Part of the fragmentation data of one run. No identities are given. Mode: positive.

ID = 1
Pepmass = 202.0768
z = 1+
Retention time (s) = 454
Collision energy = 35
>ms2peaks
'202.0767' '100'
'161.9145' '4'
'70.8870' '3'
'114.9554' '3'
'62.9536' '3'
'176.1517' '3'
'108.0243' '3'
'89.9187' '3'

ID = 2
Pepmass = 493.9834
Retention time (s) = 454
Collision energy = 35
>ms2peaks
'89.0591' '100'
'471.7919' '60'
'363.7890' '58'
'133.0854' '52'
'318.7907' '49'
'73.0281' '46'
'489.8059' '44'
'381.7975' '42'
'177.1107' '40'
'245.7601' '33'
'207.0073' '32'
'420.1743' '29'
'194.1634' '29'
'295.9461' '28'
'308.8076' '26'

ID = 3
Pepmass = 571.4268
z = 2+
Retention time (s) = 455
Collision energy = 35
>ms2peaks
'173.4641' '100'
'133.0852' '48'
'173.4548' '39'
'177.1113' '27'
'437.2789' '19'
'1034.0271' '17'
'216.4664' '16'
'244.2078' '16'
'287.7361' '16'
'316.9811' '16'
'1072.6440' '16'
'289.2029' '15'
'134.0885' '15'
'198.5811' '15'
'199.5789' '15'
'265.2272' '15'
'482.7755' '15'
'145.8353' '12'

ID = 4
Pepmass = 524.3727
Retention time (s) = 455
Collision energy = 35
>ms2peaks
'89.0592' '100'
'133.0851' '62'
'87.0436' '41'
'177.1119' '36'
'487.8327' '35'
'242.9807' '35'
'205.9667' '32'
'321.7164' '31'

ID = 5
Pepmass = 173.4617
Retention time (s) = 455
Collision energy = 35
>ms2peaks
'146.9651' '100'
'57.0064' '94'
'72.9912' '89'
'155.1425' '84'

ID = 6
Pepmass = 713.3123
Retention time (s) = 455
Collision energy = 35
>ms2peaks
'136.0760' '100'
'532.2435' '30'
'475.2201' '26'
'89.0597' '24'
'447.2259' '23'
'223.1078' '21'
'628.3884' '15'
'133.0863' '14'
'205.2172' '14'
'186.8954' '13'
'268.7281' '12'
'292.1956' '12'
'687.9803' '12'
'94.0369' '12'
'369.0726' '12'
'119.0742' '10'

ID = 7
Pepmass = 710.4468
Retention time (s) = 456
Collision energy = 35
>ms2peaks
'89.0598' '100'
'133.0863' '50'
'177.1122' '36'
'117.0912' '19'
'521.0023' '17'
'447.1671' '17'
'345.9685' '16'
'318.0956' '16'

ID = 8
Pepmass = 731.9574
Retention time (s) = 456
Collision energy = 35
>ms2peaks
'89.0598' '100'
'133.0864' '64'
'87.0441' '40'
'177.1121' '30'
'690.5038' '21'
'253.3113' '20'
'637.7219' '20'
'617.1944' '20'
'136.0740' '18'
'441.4998' '18'
'577.2509' '17'
'508.5023' '17'

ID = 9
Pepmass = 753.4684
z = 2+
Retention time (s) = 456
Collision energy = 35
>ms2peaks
'133.0853' '100'
'147.3589' '69'
'147.3507' '53'
'177.1115' '48'
'1232.5598' '46'
'1305.5043' '44'
'147.3401' '40'
'147.3691' '38'
'1341.6943' '38'
'597.1003' '36'
'173.4637' '36'
'574.1284' '33'
'173.4569' '31'
'137.3419' '30'
'199.4423' '29'
'150.3180' '27'
'136.5787' '26'
'136.0915' '25'

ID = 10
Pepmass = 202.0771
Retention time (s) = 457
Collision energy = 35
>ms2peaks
'202.0768' '100'
'135.9238' '3'
'86.8995' '3'
'86.0963' '3'

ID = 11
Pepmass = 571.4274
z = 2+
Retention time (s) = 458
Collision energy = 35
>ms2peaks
'173.4585' '100'
'133.0853' '34'
'177.1115' '16'
'382.3926' '15'
'1119.7961' '15'
'248.4595' '14'
'631.6336' '13'
'221.1375' '13'
'646.3947' '13'
'167.5255' '12'
'172.7656' '12'
'176.6586' '11'
'154.7565' '10'
'170.4992' '10'
'123.8341' '10'
'130.2575' '9'
'124.0949' '9'
'109.5524' '9'

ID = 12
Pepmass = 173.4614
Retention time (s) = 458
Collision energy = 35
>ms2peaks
'109.0754' '100'
'56.9782' '86'
'108.9267' '82'
'67.0536' '82'
'80.0309' '81'
'164.9109' '77'
'123.9948' '76'
'53.9351' '68'

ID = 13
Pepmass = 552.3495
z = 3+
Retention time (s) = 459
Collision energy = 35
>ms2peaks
'535.4562' '100'
'147.3615' '84'
'173.4619' '76'
'147.3522' '75'
'147.3697' '54'
'506.7431' '54'
'462.7542' '53'
'815.6653' '53'
'221.1373' '52'
'177.1123' '51'
'1111.8793' '48'
'1082.5632' '46'
'273.9152' '46'
'792.4548' '45'
'147.3440' '45'
'674.0142' '44'
'687.9614' '43'
'235.3863' '43'

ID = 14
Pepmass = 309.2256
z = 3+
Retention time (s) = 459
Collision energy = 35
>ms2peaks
'173.4595' '100'
'257.8757' '69'
'506.2438' '42'
'221.9380' '40'
'260.9189' '39'
'187.9673' '39'
'153.3610' '36'
'252.8626' '36'
'175.6221' '36'
'176.5035' '33'
'137.2216' '32'
'161.7240' '31'
'158.4027' '30'
'126.3775' '28'
'119.4217' '27'
'105.7320' '26'
'100.9163' '26'
'114.6855' '25'

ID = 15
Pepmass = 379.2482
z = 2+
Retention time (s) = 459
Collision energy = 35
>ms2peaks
'173.4592' '100'
'147.3560' '94'
'147.3660' '89'
'147.3464' '66'
'401.6694' '58'
'147.3377' '58'
'750.1184' '55'
'553.8499' '52'
'173.4821' '51'
'354.2990' '49'
'267.4667' '49'
'209.6197' '47'
'190.8326' '46'
'147.3284' '46'
'145.5099' '44'
'160.4264' '44'
'173.4667' '42'
'134.9466' '39'

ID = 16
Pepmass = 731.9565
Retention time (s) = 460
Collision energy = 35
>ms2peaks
'89.0598' '100'
'133.0861' '96'
'177.1122' '48'
'83.0697' '25'
'91.0799' '25'
'279.0329' '25'
'510.1559' '24'
'204.0300' '23'
'221.2473' '22'

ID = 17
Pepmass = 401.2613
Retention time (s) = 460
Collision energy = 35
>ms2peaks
'89.0592' '100'
'133.0853' '46'
'106.9376' '30'
'315.0557' '30'
'121.9198' '27'
'70.9792' '26'
'71.9686' '26'

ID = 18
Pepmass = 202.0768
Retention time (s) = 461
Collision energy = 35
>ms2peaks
'202.0767' '100'
'125.0013' '3'
'184.0887' '3'
'55.9827' '3'
'80.9373' '3'
'53.0565' '3'

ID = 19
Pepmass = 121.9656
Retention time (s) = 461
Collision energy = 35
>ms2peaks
'78.9650' '100'
'93.0567' '91'

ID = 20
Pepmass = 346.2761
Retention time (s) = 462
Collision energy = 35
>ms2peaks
'304.2295' '100'
'93.0363' '90'
'117.0726' '88'
'75.0257' '66'
'134.9281' '49'
'203.0525' '48'
'222.2361' '45'
'182.0175' '44'

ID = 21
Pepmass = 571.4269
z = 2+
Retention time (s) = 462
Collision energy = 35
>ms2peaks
'173.4563' '100'
'173.4658' '73'
'133.0852' '41'
'177.1110' '23'
'788.5788' '15'
'298.5117' '14'
'202.3050' '14'
'280.9894' '13'
'154.6459' '11'
'123.0323' '11'
'136.7837' '10'
'136.0892' '10'

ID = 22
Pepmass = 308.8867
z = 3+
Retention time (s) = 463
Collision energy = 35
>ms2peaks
'257.8753' '100'
'285.8710' '82'
'173.4562' '80'
'173.4654' '65'
'830.4435' '41'
'516.9649' '32'
'685.4089' '32'
'488.8923' '32'
'377.1237' '32'
'262.9913' '29'
'188.2450' '28'
'121.8611' '27'
'206.6269' '27'
'137.7467' '26'
'194.2844' '25'
'139.9713' '25'
'146.9382' '24'
'134.9804' '20'

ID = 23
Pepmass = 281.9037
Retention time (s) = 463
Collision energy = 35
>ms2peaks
'87.0435' '100'
'128.0970' '99'
'197.9570' '98'
'166.2173' '88'
'154.9696' '84'

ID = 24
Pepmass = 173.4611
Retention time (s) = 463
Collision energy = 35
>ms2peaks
'169.0944' '100'
'73.0448' '96'
'124.9872' '79'
'120.8573' '76'

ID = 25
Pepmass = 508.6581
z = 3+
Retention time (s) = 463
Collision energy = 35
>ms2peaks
'173.4649' '100'
'173.4553' '65'
'133.0852' '49'
'491.4289' '44'
'177.1114' '23'
'1446.1395' '22'
'802.1306' '22'
'1520.4950' '19'
'638.7943' '17'
'242.1572' '15'
'155.7869' '13'
'151.4294' '12'

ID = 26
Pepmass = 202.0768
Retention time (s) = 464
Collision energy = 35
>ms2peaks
'202.0766' '100'
'102.0907' '4'
'141.9917' '3'

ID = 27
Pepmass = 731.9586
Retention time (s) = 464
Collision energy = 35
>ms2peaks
'89.0598' '100'
'133.0860' '43'
'177.1121' '38'
'559.8452' '21'
'325.6753' '20'
'144.1081' '20'
'356.2877' '19'
'265.8098' '17'
'153.9882' '17'
'95.0087' '17'
'94.9307' '16'

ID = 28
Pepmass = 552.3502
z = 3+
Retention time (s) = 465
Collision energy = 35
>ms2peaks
'535.4568' '100'
'1346.5327' '66'
'177.1110' '66'
'173.4575' '66'
'599.8037' '65'
'958.5091' '61'
'173.4641' '61'
'949.8770' '60'
'462.7568' '59'
'250.6452' '54'
'158.1430' '47'
'182.7747' '46'
'167.4433' '43'
'138.0237' '38'

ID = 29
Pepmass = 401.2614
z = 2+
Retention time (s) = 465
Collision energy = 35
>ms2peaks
'173.4608' '100'
'147.3565' '78'
'147.3472' '76'
'147.3659' '70'
'89.0591' '54'
'147.3752' '50'
'451.4059' '48'
'301.1902' '43'
'199.5374' '43'
'204.2025' '42'
'352.9565' '41'
'147.3376' '40'
'225.3422' '39'
'177.3933' '37'
'159.1006' '33'
'143.1099' '33'
'112.9080' '31'
'144.6141' '30'

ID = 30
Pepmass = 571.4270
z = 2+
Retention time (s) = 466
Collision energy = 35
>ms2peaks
'133.0852' '100'
'173.4583' '56'
'177.1114' '51'
'147.3604' '44'
'147.3694' '37'
'147.3506' '36'
'260.6418' '26'
'456.8301' '25'
'147.3413' '25'
'271.7080' '24'
'618.8030' '24'
'684.9301' '24'
'147.3791' '24'
'698.7114' '23'
'550.9771' '23'
'345.3809' '23'
'511.9305' '22'
'211.6550' '21'

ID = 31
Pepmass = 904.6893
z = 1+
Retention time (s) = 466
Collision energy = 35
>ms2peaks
'676.9115' '100'
'322.3410' '86'
'627.8268' '83'
'541.8254' '80'
'384.7586' '72'
'116.0031' '50'

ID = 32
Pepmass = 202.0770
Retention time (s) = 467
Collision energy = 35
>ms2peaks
'202.0768' '100'
'86.1139' '4'
'53.9685' '4'
'73.8759' '3'
'126.1583' '3'
'78.9574' '3'
'146.9994' '3'

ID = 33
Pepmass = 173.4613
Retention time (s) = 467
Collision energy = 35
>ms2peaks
'135.1209' '100'
'135.0249' '95'
'55.9030' '95'
'163.8260' '93'
'154.8992' '89'

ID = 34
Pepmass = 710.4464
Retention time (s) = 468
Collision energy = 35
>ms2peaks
'89.0598' '100'
'133.0861' '48'
'87.0439' '28'
'95.1318' '20'
'532.4688' '20'
'195.9322' '20'
'154.1600' '19'
'338.9488' '19'
'177.1120' '19'
'172.0021' '17'
'183.0087' '17'
'154.8597' '17'

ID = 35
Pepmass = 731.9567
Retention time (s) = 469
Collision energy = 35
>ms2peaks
'89.0599' '100'
'133.0863' '95'
'177.1126' '38'
'267.8685' '27'
'206.2438' '25'
'449.9041' '25'
'455.3699' '25'
'172.1656' '23'
'173.8110' '22'
'118.9976' '22'
'306.1970' '22'

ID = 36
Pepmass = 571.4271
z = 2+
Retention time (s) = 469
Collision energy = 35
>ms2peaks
'173.4629' '100'
'133.0852' '73'
'822.1249' '26'
'330.5727' '24'
'786.2172' '24'
'648.7442' '23'
'206.8910' '22'
'238.7110' '20'
'248.1089' '19'
'183.6794' '19'
'191.6691' '18'
'157.5542' '18'
'127.2080' '16'
'136.5473' '16'
'113.1977' '13'
'108.9175' '12'

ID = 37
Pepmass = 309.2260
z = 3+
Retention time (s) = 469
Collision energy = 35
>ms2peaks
'173.4609' '100'
'257.8754' '79'
'147.3683' '77'
'147.3598' '68'
'147.3412' '53'
'606.5263' '50'
'147.3781' '47'
'333.0884' '46'
'416.6463' '39'
'618.2014' '38'
'203.0361' '38'
'147.3502' '37'
'153.8702' '36'
'147.3860' '33'
'149.0453' '32'
'131.9695' '32'
'115.0180' '31'
'183.3228' '31'

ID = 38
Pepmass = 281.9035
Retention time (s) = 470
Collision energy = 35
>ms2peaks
'119.0841' '100'
'181.0707' '83'
'192.2350' '79'
'90.9762' '79'

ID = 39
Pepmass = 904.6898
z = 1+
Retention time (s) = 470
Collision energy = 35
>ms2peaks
'877.8148' '100'
'340.7507' '84'
'792.2047' '83'
'338.7049' '75'
'600.7570' '73'
'267.1826' '73'
'146.1374' '69'
'148.0361' '65'
'146.8737' '61'
'134.1391' '58'
'133.0855' '52'

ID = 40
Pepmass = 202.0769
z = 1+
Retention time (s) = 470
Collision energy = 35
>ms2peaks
'202.0767' '100'
'102.0909' '4'
'110.0639' '4'
'122.9740' '3'
'130.1330' '3'
'65.0394' '3'
'134.1317' '3'

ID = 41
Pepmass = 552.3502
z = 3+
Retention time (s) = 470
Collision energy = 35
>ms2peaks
'173.4623' '100'
'506.7422' '92'
'265.1628' '71'
'534.7424' '70'
'535.4542' '69'
'283.1733' '62'
'690.9460' '62'
'485.2902' '60'
'856.3754' '58'
'199.1254' '55'
'278.8372' '54'
'148.5451' '53'
'165.8759' '48'
'196.6893' '48'
'200.4104' '47'
'159.4535' '45'
'136.0120' '40'

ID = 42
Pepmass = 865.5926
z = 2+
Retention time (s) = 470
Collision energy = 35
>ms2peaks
'147.3560' '100'
'173.4636' '92'
'147.3652' '80'
'796.3259' '60'
'147.3474' '59'
'635.6268' '58'
'1618.0449' '58'
'273.2605' '57'
'173.4563' '56'
'147.3745' '55'
'430.5284' '53'
'218.9166' '51'
'147.3833' '50'
'147.3390' '46'
'195.4113' '46'
'143.8464' '41'
'146.5677' '40'

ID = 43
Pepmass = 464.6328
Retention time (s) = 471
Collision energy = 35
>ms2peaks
'89.0592' '100'
'260.7693' '54'
'133.0853' '54'
'155.1877' '53'
'209.2476' '53'
'79.9454' '51'
'185.9613' '49'
'142.9227' '48'
'426.0848' '48'
'130.8346' '48'
'242.7608' '45'

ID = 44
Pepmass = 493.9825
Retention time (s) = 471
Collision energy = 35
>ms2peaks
'89.0591' '100'
'133.0850' '61'
'87.0434' '41'
'428.5086' '39'
'318.7919' '37'
'197.9339' '36'
'141.0245' '32'
'73.0279' '31'
'251.8728' '30'
'115.0114' '28'
'121.1038' '27'

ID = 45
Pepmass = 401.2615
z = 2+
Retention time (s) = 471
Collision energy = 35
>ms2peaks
'173.4629' '100'
'89.0591' '29'
'133.0851' '26'
'177.1119' '22'
'393.3395' '20'
'285.4329' '20'
'493.0806' '20'
'308.4759' '20'
'508.7678' '20'
'263.4461' '18'
'192.9951' '18'
'414.6583' '18'
'173.3415' '17'
'156.1651' '17'
'195.5540' '17'
'120.7862' '14'
'123.4504' '14'
'117.5771' '13'

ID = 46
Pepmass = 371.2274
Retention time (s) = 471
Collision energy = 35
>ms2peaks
'89.0592' '100'
'109.0679' '57'
'110.0817' '56'
'249.7602' '54'
'162.9573' '54'
'130.9415' '53'
'135.8656' '53'
'144.8592' '51'
'196.0878' '51'
'163.1360' '49'

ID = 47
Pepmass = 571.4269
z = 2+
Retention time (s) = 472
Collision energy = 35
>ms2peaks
'173.4581' '100'
'133.0853' '39'
'173.4667' '20'
'800.7831' '14'
'661.1076' '14'
'442.6540' '14'
'405.4223' '14'
'921.9349' '14'
'405.3697' '13'
'177.1116' '13'
'379.5600' '11'
'556.3984' '11'
'123.8850' '9'
'139.9964' '8'
'110.2739' '8'
'128.6688' '7'
'113.6061' '7'
'110.7028' '7'

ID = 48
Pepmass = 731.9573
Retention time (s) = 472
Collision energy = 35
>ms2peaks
'89.0599' '100'
'133.0862' '96'
'87.0441' '47'
'177.1122' '33'
'346.3934' '27'
'488.2935' '24'
'215.8838' '23'
'239.2518' '23'
'492.1922' '22'
'492.6029' '21'
'112.0086' '20'
'100.9495' '20'
'246.3001' '20'
'87.0415' '19'

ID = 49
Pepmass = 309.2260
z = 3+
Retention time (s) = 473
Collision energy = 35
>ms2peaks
'173.4635' '100'
'483.5780' '58'
'477.7816' '57'
'585.4003' '56'
'376.4670' '55'
'256.6589' '49'
'130.3744' '42'
'107.6997' '39'
'133.7947' '33'
'101.0175' '30'

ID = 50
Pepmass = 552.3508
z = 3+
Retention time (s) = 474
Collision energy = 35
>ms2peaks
'147.3592' '100'
'173.4580' '82'
'535.4549' '79'
'147.3498' '77'
'147.3679' '58'
'1009.3087' '56'
'595.3959' '51'
'378.1508' '51'
'732.1966' '50'
'488.5826' '49'
'225.9612' '48'
'223.1626' '47'
'204.6689' '47'
'147.3780' '47'
'487.4733' '46'
'147.3400' '45'
'292.5432' '45'
'438.9368' '43'

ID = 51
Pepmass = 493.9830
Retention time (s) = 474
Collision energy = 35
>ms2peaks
'89.0592' '100'
'133.0852' '92'
'73.0280' '45'
'165.7997' '33'
'133.1547' '30'
'474.1635' '30'
'274.8420' '29'
'78.0301' '29'
'245.1785' '28'
'70.9967' '28'
'219.7950' '26'
'169.8095' '26'
'183.8556' '26'
'257.9306' '25'

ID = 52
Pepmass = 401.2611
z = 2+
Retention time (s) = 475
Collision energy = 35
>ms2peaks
'173.4592' '100'
'147.3617' '80'
'147.3698' '70'
'147.3424' '66'
'147.3509' '60'
'227.4317' '60'
'133.0851' '57'
'202.4771' '56'
'533.5006' '55'
'89.0589' '54'
'247.4189' '54'
'162.2681' '50'
'259.6700' '49'
'450.9312' '48'
'323.4709' '48'
'270.5555' '47'
'166.4523' '45'
'171.6474' '43'

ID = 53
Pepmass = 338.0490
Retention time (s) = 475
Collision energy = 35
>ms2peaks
'62.9566' '100'
'304.1277' '91'
'94.0157' '89'
'105.0703' '89'

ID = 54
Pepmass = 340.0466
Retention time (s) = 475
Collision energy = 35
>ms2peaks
'147.3541' '100'
'173.4637' '78'
'173.4572' '71'
'147.3740' '53'
'147.3640' '53'
'70.5808' '48'
'187.6259' '46'
'147.4100' '46'
'292.4642' '44'
'280.9513' '44'
'125.3739' '43'
'119.9226' '41'
'85.9170' '41'
'147.3464' '40'
'68.2818' '39'
'68.1454' '36'

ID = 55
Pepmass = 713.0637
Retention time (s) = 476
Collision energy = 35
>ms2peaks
'177.0439' '100'
'179.0410' '96'
'285.0478' '89'
'338.0514' '53'
'340.0490' '46'
'287.0449' '38'
'283.0509' '27'
'181.0376' '20'
'281.9294' '9'
'145.1381' '9'
'336.0538' '9'
'186.0213' '8'
'221.7568' '8'
'109.9524' '8'
'162.8044' '8'

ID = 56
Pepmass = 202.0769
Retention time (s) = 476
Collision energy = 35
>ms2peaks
'202.0767' '100'
'62.9409' '4'
'69.9336' '3'
'186.0222' '3'
'87.1000' '3'
'135.0353' '3'
'94.9496' '3'

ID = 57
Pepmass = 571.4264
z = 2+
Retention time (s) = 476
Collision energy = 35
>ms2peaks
'173.4590' '100'
'133.0852' '16'
'459.6311' '9'
'215.7595' '8'
'256.9092' '8'
'290.9265' '8'
'442.4780' '8'
'220.6867' '8'
'343.3779' '7'
'195.8538' '7'
'177.1113' '7'
'137.9540' '7'
'151.0859' '6'
'151.0214' '6'
'115.8230' '6'
'127.1284' '5'
'136.4916' '5'
'111.3137' '5'

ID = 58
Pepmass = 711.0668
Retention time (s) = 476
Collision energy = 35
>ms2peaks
'285.0481' '100'
'283.0509' '80'
'177.0440' '48'
'179.0411' '41'
'338.0515' '39'
'287.0447' '30'
'89.0598' '23'
'336.0539' '22'
'133.0857' '17'
'340.0480' '16'
'87.0442' '11'
'439.2437' '10'
'379.9509' '9'
'104.0702' '8'
'159.1622' '8'
'429.1364' '7'
'107.9700' '7'

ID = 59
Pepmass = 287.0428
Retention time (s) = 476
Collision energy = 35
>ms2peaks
'147.3551' '100'
'147.3642' '92'
'147.3728' '77'
'173.4573' '75'
'147.3458' '68'
'147.3913' '50'
'171.9653' '47'
'124.7273' '47'
'213.9261' '46'
'65.4488' '46'
'147.3368' '46'
'60.2435' '44'

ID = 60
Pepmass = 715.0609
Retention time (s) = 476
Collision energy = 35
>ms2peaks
'287.0451' '100'
'285.0480' '100'
'179.0410' '54'
'177.0439' '32'
'340.0483' '31'
'289.0415' '28'
'338.0514' '26'
'283.0512' '26'
'181.0376' '21'
'342.0453' '20'
'413.1767' '11'
'337.9700' '10'
'196.0357' '9'
'232.0443' '9'
'205.1697' '9'
'209.1673' '9'
'206.0069' '9'
'166.8483' '9'

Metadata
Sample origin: Homo sapiens
Mass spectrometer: Obitrap ID-X Tribrid
Study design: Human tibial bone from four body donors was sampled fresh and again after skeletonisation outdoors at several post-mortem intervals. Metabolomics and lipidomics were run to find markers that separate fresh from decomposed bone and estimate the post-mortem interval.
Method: HILIC, positive ESI, metabolomics
Time: 219 days post-mortem
Clinical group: deceased body donor
Decomposition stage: Skeletonised
Material: tibial bone
Title: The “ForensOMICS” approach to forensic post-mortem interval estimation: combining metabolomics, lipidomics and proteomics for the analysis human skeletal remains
